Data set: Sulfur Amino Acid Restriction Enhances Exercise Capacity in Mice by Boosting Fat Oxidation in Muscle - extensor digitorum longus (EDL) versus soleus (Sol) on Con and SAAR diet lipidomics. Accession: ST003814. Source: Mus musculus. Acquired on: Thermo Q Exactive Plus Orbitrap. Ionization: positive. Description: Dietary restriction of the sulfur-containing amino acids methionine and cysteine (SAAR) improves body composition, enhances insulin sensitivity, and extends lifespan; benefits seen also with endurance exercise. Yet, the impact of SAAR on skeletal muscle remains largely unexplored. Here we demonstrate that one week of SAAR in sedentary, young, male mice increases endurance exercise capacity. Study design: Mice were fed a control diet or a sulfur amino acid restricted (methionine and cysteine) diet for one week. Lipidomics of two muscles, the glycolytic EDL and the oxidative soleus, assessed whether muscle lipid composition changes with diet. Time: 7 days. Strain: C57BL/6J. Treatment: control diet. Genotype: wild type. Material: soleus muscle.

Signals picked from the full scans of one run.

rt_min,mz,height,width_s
15.39,773.652,9.3e6,10
15.39,547.471,7.0e6,10
15.39,564.498,3.7e6,10
15.39,831.693,3.3e6,10
15.41,752.558,2.4e7,11
15.41,936.749,1.3e7,12
15.43,799.667,1.1e7,15
15.43,391.283,5.1e6,42
15.46,814.630,2.9e7,14
15.46,746.569,2.4e7,10
15.46,684.202,6.3e6,10
15.46,983.873,4.4e6,44
15.48,862.630,1.2e7,11
15.50,566.550,8.1e6,10
15.50,548.539,4.3e6,10
15.50,558.509,3.7e6,11
15.53,962.764,1.7e7,14
15.53,716.558,4.4e6,10
15.53,682.540,4.1e6,10
15.55,702.621,2.2e7,40
15.55,778.572,2.1e7,17
15.55,681.649,8.3e6,40
15.55,686.626,7.6e6,42
15.55,796.584,6.7e6,10
15.55,338.341,4.5e6,24
15.55,788.722,4.1e6,14
15.55,758.649,3.6e6,10
15.55,537.878,3.3e6,19
15.57,748.621,4.0e6,11
15.60,634.540,6.7e7,8
15.60,808.665,1.4e7,10
15.60,639.495,4.7e6,7
15.60,617.513,3.1e6,7
15.60,830.646,3.0e6,8
15.62,802.631,5.0e6,11
15.62,780.585,3.5e6,13
15.64,584.524,1.8e7,11
15.64,774.540,3.1e6,21
15.67,752.538,8.4e6,17
15.67,820.583,5.1e6,10
15.69,663.454,1.4e9,13
15.69,750.557,3.4e8,17
15.69,680.478,2.3e8,13
15.69,764.572,2.2e8,17
15.69,327.077,7.7e7,11
15.69,723.510,2.2e7,15
15.69,708.510,1.6e7,17
15.69,745.506,1.2e7,17
15.69,685.433,8.5e6,17
15.69,251.046,8.2e6,11
15.69,848.667,3.7e6,17
15.71,495.265,9.1e7,10
15.71,439.202,8.1e7,10
15.71,383.139,6.4e7,11
15.71,736.542,5.9e7,17
15.71,780.567,4.0e7,15
15.71,551.328,3.7e7,10
15.71,607.390,3.3e7,10
15.71,762.557,2.1e7,18
15.71,759.521,1.6e7,19
15.71,723.599,8.0e6,10
15.71,722.526,3.8e6,17
15.73,787.667,1.3e8,11
15.73,778.588,7.1e6,14
15.73,773.536,6.1e6,19
15.73,809.649,3.2e6,7
15.76,721.506,1.7e7,17
15.80,813.683,2.7e8,11
15.83,800.660,4.6e7,10
15.83,782.648,9.9e6,10
15.83,835.664,3.7e6,14
15.87,697.364,1.4e7,15
15.87,790.631,4.0e6,10
15.90,730.573,8.5e7,10
15.90,826.675,1.1e7,12
15.90,658.540,9.6e6,10
15.90,983.873,4.2e6,199
15.92,624.518,1.3e7,10
15.92,565.566,6.6e6,11
15.94,610.540,1.6e8,10
15.94,575.503,1.1e7,11
15.94,615.494,1.0e7,10
15.94,313.273,7.5e6,10
15.94,337.273,6.3e6,18
15.94,634.539,4.8e6,10
15.94,593.513,3.5e6,11
15.97,780.589,5.4e6,10
15.97,758.220,4.4e6,8
15.99,816.646,3.3e7,11
16.01,789.683,2.1e7,10
16.01,684.555,6.7e6,8
16.01,806.647,4.7e6,8
16.04,784.665,3.0e7,10
16.06,815.697,3.3e7,11
16.08,641.510,8.4e6,11
16.08,660.555,5.9e6,11
16.08,339.289,5.0e6,10
16.08,804.589,4.5e6,10
16.10,636.556,1.6e8,11
16.10,810.681,6.7e7,11
16.10,801.684,5.5e7,11
16.10,650.534,2.1e7,14
16.10,842.662,1.1e7,19
16.10,832.662,8.8e6,14
16.10,792.669,6.3e6,11
16.10,601.519,6.3e6,13
16.10,619.529,4.6e6,11
16.10,665.654,3.0e6,219
16.17,814.675,1.5e7,10
16.17,827.698,3.5e6,11
16.17,796.665,3.1e6,11
16.22,624.556,3.0e6,14
16.24,686.654,7.4e6,14
16.24,669.628,6.3e6,13
16.27,786.681,1.3e7,10
16.27,967.879,5.8e6,14
16.29,586.540,2.6e7,10
16.29,756.733,4.7e6,13
16.29,600.519,4.6e6,13
16.31,812.696,1.3e7,10
16.31,551.503,1.3e7,10
16.31,868.678,4.4e6,13
16.34,662.572,3.9e6,11
16.36,798.681,1.3e7,8
16.36,391.283,4.9e6,198
16.36,537.878,3.6e6,216
16.36,820.662,3.5e6,7
16.36,830.662,3.1e6,11
16.36,597.936,3.0e6,210
16.38,676.550,2.3e7,13
16.38,313.273,1.0e7,15
16.38,617.510,7.5e6,8
16.41,612.556,1.2e8,10
16.41,595.529,4.4e6,10
16.41,832.239,3.4e6,10
16.43,577.518,1.4e7,13
16.43,837.680,4.4e6,7
16.45,815.699,1.5e8,11
16.45,626.534,5.8e7,11
16.50,828.691,8.3e7,11
16.50,810.681,1.7e7,11
16.52,841.713,3.0e6,11
16.55,638.571,1.1e8,11
16.55,339.289,1.1e7,18
16.55,646.612,3.7e6,10
16.55,764.638,3.1e6,15
16.57,725.395,3.2e7,11
16.57,850.672,8.5e6,13
16.57,643.526,4.7e6,11
16.59,603.534,7.0e6,11
16.59,686.571,4.6e6,8
16.59,593.597,4.6e6,11
16.62,722.628,6.0e6,11
16.62,680.581,3.3e6,10
16.64,652.550,1.5e8,11
16.64,702.566,2.4e7,10
16.64,662.570,2.1e7,10
16.64,734.628,4.3e6,21
16.64,657.505,3.8e6,11
16.68,812.697,9.6e7,11
16.68,794.685,9.8e6,11
16.68,834.678,9.3e6,14
16.68,818.717,8.4e6,11
16.71,844.677,6.0e7,13
16.73,830.706,1.3e7,11
16.73,967.879,1.3e7,11
16.75,870.693,2.0e7,22
16.75,664.587,4.2e6,17
16.78,640.550,3.3e6,11
16.78,906.258,3.2e6,10
16.80,829.714,4.4e6,11
16.82,678.566,1.7e8,11
16.82,748.644,9.4e6,13
16.82,760.644,6.2e6,10
16.82,706.597,4.6e6,10
16.82,842.707,4.0e6,10
16.82,683.520,3.9e6,11
16.82,802.631,3.0e6,10
16.87,874.712,3.5e6,15
16.89,814.711,2.3e7,10
16.89,836.694,4.2e6,10
16.92,622.613,7.8e6,8
16.92,920.754,4.6e6,20
16.94,894.694,3.5e6,11
16.96,850.712,6.9e6,14
16.96,614.571,4.5e6,11
16.99,628.550,3.0e7,10
16.99,648.628,1.4e7,11
16.99,666.566,8.5e6,15
16.99,630.617,4.3e6,11
17.01,826.712,4.6e6,10
17.03,704.581,1.4e8,10
17.03,858.694,1.2e7,11
17.03,774.659,9.4e6,10
17.03,900.727,7.3e6,14
17.03,786.659,3.1e6,10
17.08,640.587,9.3e6,10
17.10,682.597,4.6e6,7
17.10,946.769,3.5e6,20
17.13,654.566,2.7e8,10
17.13,876.727,2.0e7,15
17.13,724.643,1.9e7,10
17.13,692.581,1.2e7,13
17.13,736.644,8.0e6,21
17.13,738.660,5.9e6,10
17.13,710.627,5.1e6,8
17.13,659.520,4.5e6,10
17.13,856.722,3.8e6,10
17.13,381.299,3.3e6,13
17.20,926.743,9.5e6,13
17.20,666.602,3.2e6,10
17.22,753.426,2.7e7,10
17.22,730.597,1.4e7,10
17.22,728.581,1.2e7,10
17.24,636.628,5.1e6,8
17.27,902.743,3.1e7,18
17.29,718.596,8.4e6,10
17.29,708.612,6.3e6,8
17.29,894.690,3.5e6,13
17.31,680.582,4.6e8,11
17.31,872.709,1.1e8,13
17.31,685.535,6.8e6,13
17.31,575.503,3.5e6,11
17.31,922.769,3.3e6,21
17.34,750.659,2.3e7,14
17.34,762.659,9.4e6,20
17.34,764.675,8.0e6,14
17.34,407.314,3.7e6,14
17.34,383.315,3.0e6,11
17.36,898.725,3.4e6,13
17.41,668.582,1.3e7,10
17.41,830.662,7.1e6,10
17.41,852.728,6.4e6,14
17.43,711.551,4.6e6,10
17.43,810.717,4.0e6,13
17.45,706.597,3.3e8,11
17.45,776.675,2.5e7,11
17.45,790.691,8.9e6,10
17.45,788.675,6.9e6,11
17.45,734.628,5.7e6,8
17.45,948.784,3.1e6,18
17.48,928.759,4.7e7,14
17.50,878.743,4.6e7,11
17.50,836.732,1.4e7,28
17.50,682.652,4.6e6,111
17.52,650.644,8.8e6,10
17.52,632.633,2.9e6,10
17.57,732.612,7.0e7,10
17.57,694.597,3.2e7,11
17.57,679.430,2.3e7,10
17.57,802.691,5.5e6,10
17.61,656.582,9.7e7,10
17.61,726.659,1.0e7,8
17.61,886.725,3.9e6,11
17.61,740.675,3.6e6,8
17.64,904.759,9.0e7,14
17.64,834.717,7.5e6,38
17.64,909.714,5.0e6,14
17.64,858.717,4.5e6,19
17.68,720.612,2.0e7,10
17.68,549.487,3.7e6,11
17.71,838.748,2.3e7,11
17.71,863.752,1.5e7,26
17.71,738.659,1.0e7,13
17.71,383.315,4.1e6,14
17.71,687.551,3.5e6,10
17.71,711.631,3.3e6,8
17.73,682.598,4.2e8,10
17.73,752.675,4.6e7,10
17.73,766.691,1.7e7,10
17.73,764.675,1.1e7,18
17.73,409.330,6.6e6,14
17.73,756.612,5.5e6,10
17.73,577.518,3.8e6,10
17.75,930.774,7.8e7,13
17.75,884.733,7.0e6,17
17.75,935.729,5.4e6,13
17.80,744.591,5.7e6,8
17.82,708.613,4.4e8,10
17.82,778.691,4.0e7,10
17.82,781.458,2.0e7,11
17.82,792.706,1.6e7,10
17.82,790.690,8.0e6,15
17.85,864.764,4.6e7,25
17.85,575.503,4.4e6,17
17.85,713.567,3.8e6,11
17.87,670.598,3.9e6,10
17.89,880.759,2.5e7,13
17.89,900.741,4.7e6,11
17.89,758.628,4.2e6,20
17.92,910.748,7.6e6,15
17.94,734.628,1.7e8,10
17.94,890.779,4.9e7,25
17.94,804.706,1.4e7,10
17.94,818.722,6.2e6,10
17.96,696.613,1.9e7,10
17.96,915.783,9.4e6,28
17.96,911.730,4.1e6,13
17.96,816.706,3.2e6,11
17.99,906.775,7.7e7,13
17.99,878.744,5.4e6,14
18.01,916.795,2.0e7,28
18.01,860.733,1.4e7,25
18.01,746.628,4.1e6,11
18.01,855.743,3.8e6,21
18.06,760.644,2.7e7,11
18.08,932.790,7.4e7,11
18.08,722.628,1.6e7,11
18.08,937.745,3.7e6,14
18.10,684.613,6.1e7,10
18.10,840.764,9.6e6,10
18.10,754.691,7.3e6,10
18.10,869.721,3.0e6,19
18.10,768.707,3.0e6,10
18.10,772.644,2.9e6,11
18.12,862.748,2.6e7,31
18.12,886.749,2.2e7,21
18.12,904.795,3.5e6,15
18.17,866.779,3.5e7,11
18.17,932.826,3.1e6,25
18.17,849.753,3.0e6,10
18.19,710.628,2.2e8,10
18.19,780.706,2.6e7,10
18.19,748.643,6.2e6,18
18.19,766.691,5.1e6,11
18.19,577.518,4.4e6,10
18.22,786.659,1.8e7,14
18.22,794.722,1.1e7,10
18.22,437.362,3.0e6,13
18.24,892.794,4.4e7,15
18.24,888.764,3.1e7,31
18.24,912.764,1.9e7,18
18.24,909.793,4.6e6,18
18.26,647.458,2.0e8,10
18.29,736.644,2.0e8,10
18.31,806.722,1.8e7,11
18.31,820.738,8.0e6,11
18.31,774.659,5.0e6,17
18.33,918.810,2.1e7,17
18.33,818.721,4.6e6,14
18.36,809.489,1.7e7,13
18.36,880.759,3.2e6,14
18.36,800.723,3.0e6,146
18.40,762.660,1.1e8,13
18.40,935.809,6.3e6,17
18.43,832.738,8.5e6,13
18.43,338.341,6.1e6,185
18.43,724.644,5.9e6,14
18.45,812.675,1.1e7,14
18.45,958.842,4.1e6,21
18.47,844.737,3.1e6,15
18.52,788.676,1.4e8,11
18.52,712.644,3.1e7,10
18.52,750.659,1.2e7,11
18.52,858.753,7.9e6,11
18.54,914.779,2.2e7,25
18.57,894.810,1.2e7,15
18.59,776.675,1.2e7,13
18.61,738.660,1.1e8,11
18.61,838.690,1.5e7,15
18.61,808.738,8.6e6,13
18.61,817.608,6.4e6,8
18.61,822.753,3.8e6,13
18.64,812.655,2.6e8,10
18.64,814.688,1.0e8,13
18.64,795.628,3.9e7,8
18.64,882.732,2.1e7,10
18.64,920.825,7.7e6,26
18.64,896.747,5.5e6,8
18.64,868.716,4.8e6,10
18.66,884.768,4.3e6,13
18.66,817.698,3.2e6,11
18.68,802.691,1.1e7,15
18.71,764.675,3.2e8,10
18.73,834.753,2.4e7,11
18.73,848.768,1.1e7,11
18.73,820.737,4.7e6,15
18.77,864.706,2.1e7,13
18.77,846.752,8.8e6,14
18.80,790.691,5.0e8,10
18.80,828.706,1.2e7,15
18.80,795.645,3.5e6,11
18.82,840.705,7.8e7,15
18.82,860.768,3.7e7,11
18.82,874.784,1.8e7,11
18.82,837.520,7.7e6,11
18.82,752.675,7.0e6,10
18.84,802.738,7.9e6,113
18.84,910.784,3.5e6,15
18.87,890.721,1.5e7,17
18.87,788.722,1.3e7,152
18.87,854.721,1.1e7,15
18.87,872.768,1.1e7,14
18.87,786.744,3.5e6,114
18.89,866.721,9.4e7,15
18.91,778.691,1.8e7,11
18.91,821.659,4.3e6,10
18.91,519.440,3.3e6,18
18.91,845.740,3.2e6,6
18.94,816.707,6.6e8,10
